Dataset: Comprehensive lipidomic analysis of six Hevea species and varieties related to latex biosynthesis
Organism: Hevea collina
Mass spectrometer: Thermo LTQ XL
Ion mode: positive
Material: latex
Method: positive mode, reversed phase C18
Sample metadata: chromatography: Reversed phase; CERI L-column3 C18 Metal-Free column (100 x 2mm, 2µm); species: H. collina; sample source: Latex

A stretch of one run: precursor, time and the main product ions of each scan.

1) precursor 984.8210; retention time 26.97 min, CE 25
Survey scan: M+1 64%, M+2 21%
Product m/z,Intensity
117.1185,23
137.1529,28
173.9951,23
236.8856,25
243.8559,24
250.8123,26
291.2326,100
413.3237,22
509.0496,32
631.5281,40
939.7559,39

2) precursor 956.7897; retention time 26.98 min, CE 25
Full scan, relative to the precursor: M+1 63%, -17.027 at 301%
Product m/z,Intensity
106.0865,4
289.2138,6
291.2310,69
292.2335,27
305.2461,52
306.2494,33
347.2549,11
361.2735,6
601.5153,11
629.5124,9
631.5245,10
632.5287,12
646.5441,13
670.5137,9
909.7514,11
910.7568,7
954.7817,100
956.7870,7

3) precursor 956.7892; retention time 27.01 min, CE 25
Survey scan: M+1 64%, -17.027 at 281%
Product m/z,Intensity
106.0866,5
291.2309,61
292.2342,31
305.2464,69
306.2497,40
347.2570,8
348.2599,6
361.2728,8
362.2763,6
631.5276,8
632.5314,15
645.5405,7
646.5476,15
669.5078,5
670.5106,12
909.7499,5
954.7819,100
956.7834,8

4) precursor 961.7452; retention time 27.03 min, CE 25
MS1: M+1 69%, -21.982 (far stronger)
Product m/z,Intensity
106.8604,5
291.2307,3
292.2344,1
331.2237,1
347.2567,1
631.5285,1
634.5337,1
653.5091,7
655.4821,1
677.4706,5
942.7730,1
959.7272,1
961.7433,100

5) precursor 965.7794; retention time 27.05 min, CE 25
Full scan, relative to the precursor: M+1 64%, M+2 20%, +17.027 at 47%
Product m/z,Intensity
291.2311,100
292.2345,8
347.2570,17
655.4888,19
656.4935,5
657.5439,19
963.7484,31
965.7766,16

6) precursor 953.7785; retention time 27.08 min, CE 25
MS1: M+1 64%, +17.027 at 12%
Product m/z,Intensity
105.9754,5
291.2312,73
305.2468,92
347.2575,10
361.2728,12
631.5273,19
645.5428,19
669.5059,17
953.7776,100

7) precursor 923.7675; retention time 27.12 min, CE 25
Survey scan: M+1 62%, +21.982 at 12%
Product m/z,Intensity
109.1015,3
121.1005,3
123.1159,3
277.2520,10
289.2152,18
291.2309,71
305.2478,9
345.2437,4
347.2574,17
373.3101,3
615.5323,46
617.5479,9
627.4971,7
629.5110,30
641.5115,36
905.7739,4
921.7473,5
923.7728,100

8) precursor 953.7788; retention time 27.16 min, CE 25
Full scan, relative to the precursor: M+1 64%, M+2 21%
Product m/z,Intensity
105.9752,5
291.2311,90
305.2466,100
347.2570,12
361.2725,12
631.5269,19
645.5426,24
669.5057,18
950.7233,11
951.7305,5
953.7769,98

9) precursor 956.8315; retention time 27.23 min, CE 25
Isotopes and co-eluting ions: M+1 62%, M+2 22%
Product m/z,Intensity
291.2308,100
292.2340,41
305.2462,68
306.2499,36
347.2558,17
348.2597,7
361.2726,7
362.2758,5
603.5322,16
627.4968,9
629.5078,12
631.5273,14
632.5284,13
645.5457,11
646.5468,23
670.5086,14
911.7672,21
954.7806,84

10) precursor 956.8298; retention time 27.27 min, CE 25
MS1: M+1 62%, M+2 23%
Product m/z,Intensity
291.2310,100
292.2340,36
305.2467,53
306.2497,30
347.2570,21
348.2610,4
361.2730,7
603.5319,24
627.4968,14
629.5073,12
631.5263,17
632.5316,10
645.5495,6
646.5463,19
670.5068,9
911.7670,31
954.7817,53

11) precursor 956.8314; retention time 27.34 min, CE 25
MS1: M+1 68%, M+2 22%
Product m/z,Intensity
235.1717,5
291.2307,100
292.2334,39
305.2464,52
306.2502,26
347.2547,17
348.2587,5
362.2706,6
603.5323,33
627.4982,16
629.5068,16
631.5255,15
632.5273,7
646.5478,18
669.5081,7
670.5091,7
911.7639,38
954.7800,69

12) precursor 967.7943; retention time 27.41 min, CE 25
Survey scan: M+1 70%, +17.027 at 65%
Product m/z,Intensity
291.2312,100
305.2466,10
319.2624,14
347.2572,18
655.4905,15
659.5588,38
967.7939,27

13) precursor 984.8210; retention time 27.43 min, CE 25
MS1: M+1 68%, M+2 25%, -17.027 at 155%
Product m/z,Intensity
104.0228,23
136.9409,35
142.9860,31
173.1437,25
189.2251,28
236.7879,23
242.2492,25
291.2304,100
308.7606,29
322.3649,27
363.2982,28
400.0851,29
431.8828,27
439.9803,31
532.1915,27

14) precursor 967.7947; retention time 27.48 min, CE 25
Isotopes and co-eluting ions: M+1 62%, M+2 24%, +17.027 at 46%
Product m/z,Intensity
291.2313,100
319.2623,7
347.2574,17
655.4912,16
659.5590,41
967.7936,29

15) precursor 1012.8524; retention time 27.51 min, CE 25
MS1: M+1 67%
Product m/z,Intensity
101.0958,42
106.9889,21
115.1262,29
149.0233,32
205.7677,27
271.2597,23
291.2318,100
312.0100,26
331.1884,38
334.1294,29
347.2519,48
463.1525,29
497.2138,48
652.3074,27
704.9196,27
831.2692,24
927.4612,31
993.4781,30

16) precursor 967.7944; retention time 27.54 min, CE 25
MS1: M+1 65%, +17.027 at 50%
Product m/z,Intensity
291.2310,100
305.2461,4
319.2621,5
347.2569,17
655.4899,17
659.5585,35
967.7928,27

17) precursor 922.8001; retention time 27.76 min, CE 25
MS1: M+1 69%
Product m/z,Intensity
162.1603,34
165.8521,36
209.8118,40
254.8265,41
419.8172,31
419.8331,31
646.5012,38
896.2130,34
922.8022,100

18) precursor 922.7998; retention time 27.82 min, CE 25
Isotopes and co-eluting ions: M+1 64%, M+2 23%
Product m/z,Intensity
118.8066,82
121.5000,78
121.7122,73
204.3520,73
413.0459,87
535.1085,100
810.6813,88

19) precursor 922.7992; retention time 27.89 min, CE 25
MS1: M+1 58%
Product m/z,Intensity
123.9593,79
366.8425,89
468.9379,100
518.5992,93
572.9592,83
596.5839,74

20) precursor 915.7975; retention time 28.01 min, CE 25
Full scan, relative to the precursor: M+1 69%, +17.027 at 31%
Product m/z,Intensity
291.2311,100
292.2350,9
347.2559,25
605.5478,31
606.5534,14
607.5631,34
629.5088,22
630.5128,8
631.5272,62
632.5314,8
913.7817,16
915.8002,25

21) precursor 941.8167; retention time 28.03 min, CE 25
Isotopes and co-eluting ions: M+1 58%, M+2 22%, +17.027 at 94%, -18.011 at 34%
Product m/z,Intensity
291.2310,100
292.2341,6
347.2567,23
629.5101,33
631.5131,8
633.5785,58
657.5431,5
659.5594,30
939.7809,7
941.8152,38

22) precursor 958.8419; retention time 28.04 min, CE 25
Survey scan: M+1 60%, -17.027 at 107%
Product m/z,Intensity
105.8673,37
232.1690,35
291.2287,100
327.2252,35
703.2795,45

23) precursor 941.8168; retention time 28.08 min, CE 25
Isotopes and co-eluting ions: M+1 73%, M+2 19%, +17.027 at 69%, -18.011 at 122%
Product m/z,Intensity
265.2519,6
291.2307,100
292.2351,6
347.2579,26
629.5105,42
631.5184,5
633.5793,55
659.5583,34
939.7853,8
941.8096,39

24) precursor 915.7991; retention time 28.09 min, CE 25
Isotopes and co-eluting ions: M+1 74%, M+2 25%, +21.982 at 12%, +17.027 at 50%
Product m/z,Intensity
291.2310,100
292.2350,9
329.2461,6
347.2565,22
490.0732,4
605.5481,25
606.5534,14
607.5630,40
629.5081,19
630.5073,11
631.5254,66
632.5245,6
649.5535,5
913.7853,13
915.7975,33

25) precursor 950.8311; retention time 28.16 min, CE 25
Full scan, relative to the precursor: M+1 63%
Product m/z,Intensity
117.9885,65
151.9048,69
243.0679,74
291.2272,100
386.7532,63
395.3990,65
450.7978,72
455.8333,74
545.5125,70
667.7182,72
681.5187,67
782.4816,77
845.4609,68
897.0085,65

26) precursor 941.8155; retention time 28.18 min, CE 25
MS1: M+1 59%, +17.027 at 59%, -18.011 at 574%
Product m/z,Intensity
159.0637,7
194.2159,6
203.9642,6
291.2310,100
292.2346,11
347.2568,21
386.1253,7
478.2124,7
533.3781,6
589.9547,7
629.5101,29
631.5231,11
633.5803,44
655.4879,7
659.5568,26
663.9103,6
928.2635,7
941.8140,17

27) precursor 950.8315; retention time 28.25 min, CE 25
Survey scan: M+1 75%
Product m/z,Intensity
125.1466,52
229.0151,60
291.2302,100
301.8633,54
359.8338,65
427.8275,60
922.4600,61
944.0822,57

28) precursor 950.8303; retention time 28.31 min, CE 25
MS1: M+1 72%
Product m/z,Intensity
100.9825,36
117.1470,44
282.9637,34
291.2289,100
489.2383,36
509.5767,38
512.9482,44
799.0243,40

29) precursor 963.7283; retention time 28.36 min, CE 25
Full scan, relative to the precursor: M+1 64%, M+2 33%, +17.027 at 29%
Product m/z,Intensity
109.1003,5
123.1169,6
149.1316,6
151.0742,5
189.1636,5
277.1794,17
289.2148,7
291.2309,100
317.2120,5
347.2565,15
655.4897,31
961.7010,5
963.7195,23

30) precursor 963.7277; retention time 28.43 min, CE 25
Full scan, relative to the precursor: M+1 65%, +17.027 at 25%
Product m/z,Intensity
277.1809,7
291.2310,100
347.2572,12
655.4895,37
830.6519,4
961.7123,7
963.7146,22

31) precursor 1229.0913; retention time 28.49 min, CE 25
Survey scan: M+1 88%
Product m/z,Intensity
121.1021,98
169.1735,78
185.1446,77
192.8103,94
200.8046,76
287.7251,68
322.2447,100
418.1141,74
436.0150,77
749.0402,87
967.0452,75

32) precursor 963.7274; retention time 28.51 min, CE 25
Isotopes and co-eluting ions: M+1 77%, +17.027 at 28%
Product m/z,Intensity
289.2152,4
291.2310,100
347.2574,16
655.4912,28
961.7145,5
963.7187,22

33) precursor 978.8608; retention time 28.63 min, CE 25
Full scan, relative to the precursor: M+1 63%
Product m/z,Intensity
109.1008,100
121.1003,72
123.1168,65
135.1166,74
137.1321,47
149.1316,94
153.0906,57
163.1474,66
177.1651,37
189.1627,46
191.1790,60
203.1777,40
205.1212,59
213.0550,69
291.2299,66
305.2486,80
359.2559,69
399.2878,70

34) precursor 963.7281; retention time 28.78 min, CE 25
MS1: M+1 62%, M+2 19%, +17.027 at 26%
Product m/z,Intensity
114.8881,4
291.2311,100
347.2581,17
655.4918,41
961.8193,9
963.7275,24

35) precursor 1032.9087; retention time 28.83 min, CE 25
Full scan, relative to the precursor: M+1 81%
Product m/z,Intensity
149.1320,81
154.8303,95
236.9750,74
299.1810,91
299.9317,81
333.2788,97
334.3884,73
351.3947,100
408.2433,87
670.2228,92
709.7152,88
807.5573,80

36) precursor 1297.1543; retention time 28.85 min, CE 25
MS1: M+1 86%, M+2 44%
Product m/z,Intensity
105.9230,61
121.1006,62
137.1324,69
140.0576,52
149.1317,91
161.8071,61
224.2824,66
278.0706,58
302.7346,55
358.8258,58
448.2796,73
607.0782,77
628.2189,67
797.1216,66
832.0974,55
1121.1932,63
1129.8853,100

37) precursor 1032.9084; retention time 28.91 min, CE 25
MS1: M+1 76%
Product m/z,Intensity
119.0099,63
163.9455,66
203.7639,81
269.1840,100
392.0925,68
402.9534,55
418.3466,74
477.9575,64
536.4244,65
548.8818,69
641.9128,80
695.1951,70
792.1313,76
866.9134,78
949.3270,59

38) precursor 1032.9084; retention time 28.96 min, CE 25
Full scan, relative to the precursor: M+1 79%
Product m/z,Intensity
168.8764,81
197.9030,89
280.2371,82
593.2156,100
602.9499,86
612.1114,75
615.7941,96

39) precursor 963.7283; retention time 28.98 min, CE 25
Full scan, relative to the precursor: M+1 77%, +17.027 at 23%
Product m/z,Intensity
291.2309,100
347.2569,8
655.4889,35
758.3701,4
963.7296,23

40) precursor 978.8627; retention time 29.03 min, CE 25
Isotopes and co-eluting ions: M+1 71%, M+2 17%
Product m/z,Intensity
145.0431,35
149.1307,40
164.0625,33
187.1826,32
213.0529,100
270.2130,32
291.2300,57
305.2453,78
315.9226,32
475.3924,32
564.8079,37
785.2048,34
790.2178,50
809.2700,34
876.1738,40
912.4991,39

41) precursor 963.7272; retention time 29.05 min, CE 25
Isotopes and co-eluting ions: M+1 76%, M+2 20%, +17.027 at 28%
Product m/z,Intensity
135.1777,5
291.2308,100
347.2567,16
655.4910,38
963.7195,16

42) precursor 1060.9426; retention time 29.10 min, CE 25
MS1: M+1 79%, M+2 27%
Product m/z,Intensity
147.0795,78
218.1030,67
232.1535,71
275.0110,68
352.0131,95
476.0719,76
480.0335,88
586.2172,74
586.2440,72
755.9915,75
1033.0229,100

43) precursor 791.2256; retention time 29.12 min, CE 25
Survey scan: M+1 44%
Product m/z,Intensity
121.0277,100
151.0876,5
152.0210,5
213.0536,63
219.0964,5
302.1425,6
342.3935,5
524.5506,6
536.7465,5
569.0492,5
644.2924,6
697.1874,16
699.3517,5
705.4499,6
740.3339,5
747.2814,6
789.2098,40
791.2250,98

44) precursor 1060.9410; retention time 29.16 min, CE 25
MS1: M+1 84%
Product m/z,Intensity
102.8892,100
132.8274,66
220.9976,69
353.7777,75
383.8535,76
485.7897,90
618.7193,85
710.1707,85
721.7543,84
859.4517,71
886.8542,80
1010.8893,74

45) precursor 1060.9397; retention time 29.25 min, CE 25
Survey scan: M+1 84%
Product m/z,Intensity
103.0567,98
107.8925,93
148.1611,90
202.9267,89
230.8767,89
390.8983,100
476.3775,93
683.6050,91

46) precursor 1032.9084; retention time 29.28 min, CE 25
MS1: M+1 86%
Product m/z,Intensity
107.0863,42
109.1004,100
121.1008,64
123.1161,80
149.1324,86
161.0941,76
163.1486,46
180.0401,43
184.8560,41
345.9208,45
455.3494,69
493.0098,50
519.8901,46
544.9962,50
569.9663,45
612.6564,46
829.2742,47
1032.9023,79

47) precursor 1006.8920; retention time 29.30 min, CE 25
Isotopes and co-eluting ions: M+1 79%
Product m/z,Intensity
109.1003,30
121.0282,29
195.9410,17
203.1805,17
224.1238,16
409.1037,25
410.1115,28
484.2375,19
496.2853,19
549.9490,19
683.6582,17
744.2158,19
941.6857,20
977.2905,18
987.2637,100
988.2706,41
989.3879,17
989.4964,17

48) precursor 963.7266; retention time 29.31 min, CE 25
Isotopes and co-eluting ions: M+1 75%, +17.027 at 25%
Product m/z,Intensity
129.8962,5
136.9199,5
162.8847,4
291.2309,100
329.2438,5
347.2571,16
655.4898,39
743.5593,5
765.3979,5
888.2467,4
963.7188,21

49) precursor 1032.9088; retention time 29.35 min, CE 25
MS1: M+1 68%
Product m/z,Intensity
105.9137,79
138.8558,75
164.1486,78
189.8966,78
257.2479,80
269.1830,100
285.9630,84
333.3923,88
335.2645,83
362.9100,85
383.6979,93
471.8254,72
495.1426,98
499.3685,79
653.6985,91
704.0446,83
1015.9598,97
1023.6249,96

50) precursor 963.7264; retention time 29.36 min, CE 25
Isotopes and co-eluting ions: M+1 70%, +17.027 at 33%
Product m/z,Intensity
291.2310,100
347.2573,14
365.2664,5
655.4891,36
963.7123,18

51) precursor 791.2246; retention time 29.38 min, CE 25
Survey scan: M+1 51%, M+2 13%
Product m/z,Intensity
102.9870,6
121.0277,100
133.8280,5
197.0582,10
213.0538,66
253.2365,5
282.2862,7
288.3531,6
306.8468,5
436.0739,5
447.3836,6
690.9634,5
697.1833,19
729.9782,5
780.3082,7
783.0502,6
789.2099,41
791.2238,97

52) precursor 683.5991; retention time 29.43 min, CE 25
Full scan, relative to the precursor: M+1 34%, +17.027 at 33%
Product m/z,Intensity
114.9261,4
115.0210,19
131.0529,4
143.0157,100
161.0270,13
203.0733,36
211.7997,4
413.3087,44
545.7628,4
683.5991,8

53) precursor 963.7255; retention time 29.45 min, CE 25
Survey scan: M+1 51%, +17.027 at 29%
Product m/z,Intensity
129.1122,5
291.2308,100
296.7539,4
347.2576,13
425.7127,5
434.4440,4
610.9243,4
655.4909,28
937.8492,5
963.7195,26

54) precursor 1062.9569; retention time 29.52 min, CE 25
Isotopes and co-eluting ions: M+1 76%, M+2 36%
Product m/z,Intensity
117.0311,78
217.0217,92
246.0414,89
258.0287,71
417.1220,83
524.8480,95
552.4316,100
660.6929,95
936.1705,98

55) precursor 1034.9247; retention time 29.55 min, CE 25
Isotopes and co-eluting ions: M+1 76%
Product m/z,Intensity
121.1006,48
123.1162,73
149.1315,100
153.0905,74
202.2352,47
227.1206,43
283.1193,40
340.3069,36
358.8359,47
382.4199,39
457.3644,63
602.5876,41
1034.9393,84

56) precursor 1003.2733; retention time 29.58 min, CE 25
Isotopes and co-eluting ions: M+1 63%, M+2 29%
Product m/z,Intensity
108.8917,4
121.0276,28
186.1881,5
191.0213,4
257.2439,4
289.1974,4
324.0582,5
409.1052,32
427.1121,5
434.9971,5
469.1609,15
504.0562,4
726.3898,4
847.6891,5
985.2601,100

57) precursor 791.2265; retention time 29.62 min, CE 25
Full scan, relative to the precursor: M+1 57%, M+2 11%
Product m/z,Intensity
102.0084,6
115.9718,5
121.0277,79
129.1376,6
197.0585,10
213.0537,65
214.0544,8
347.9554,5
423.0549,5
611.9786,6
697.1817,17
777.0719,5
789.2068,37
791.2253,100

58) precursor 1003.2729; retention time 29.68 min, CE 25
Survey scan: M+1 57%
Product m/z,Intensity
121.0277,27
226.8637,5
322.8571,4
404.1706,5
409.1053,47
461.4863,5
469.1531,5
505.8318,5
509.0285,4
696.8361,5
697.1942,5
753.8466,5
985.2584,100
986.3107,6

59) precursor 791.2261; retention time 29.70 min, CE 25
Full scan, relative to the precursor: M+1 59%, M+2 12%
Product m/z,Intensity
121.0278,88
213.0536,56
281.1358,5
357.0418,5
363.1204,5
372.1539,5
385.8931,5
409.1104,8
489.5439,5
529.1231,5
567.2512,5
697.1713,13
747.8259,5
773.2147,6
785.7866,6
787.5743,5
789.2087,38
791.2247,100

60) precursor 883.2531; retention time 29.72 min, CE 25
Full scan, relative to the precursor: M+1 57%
Product m/z,Intensity
121.0278,67
133.9448,6
184.9679,7
203.2104,6
213.0538,67
239.9955,7
324.0375,8
389.4215,6
597.6995,7
624.7762,9
632.6935,7
659.2631,7
697.1805,28
777.7178,7
836.1462,6
883.2500,100
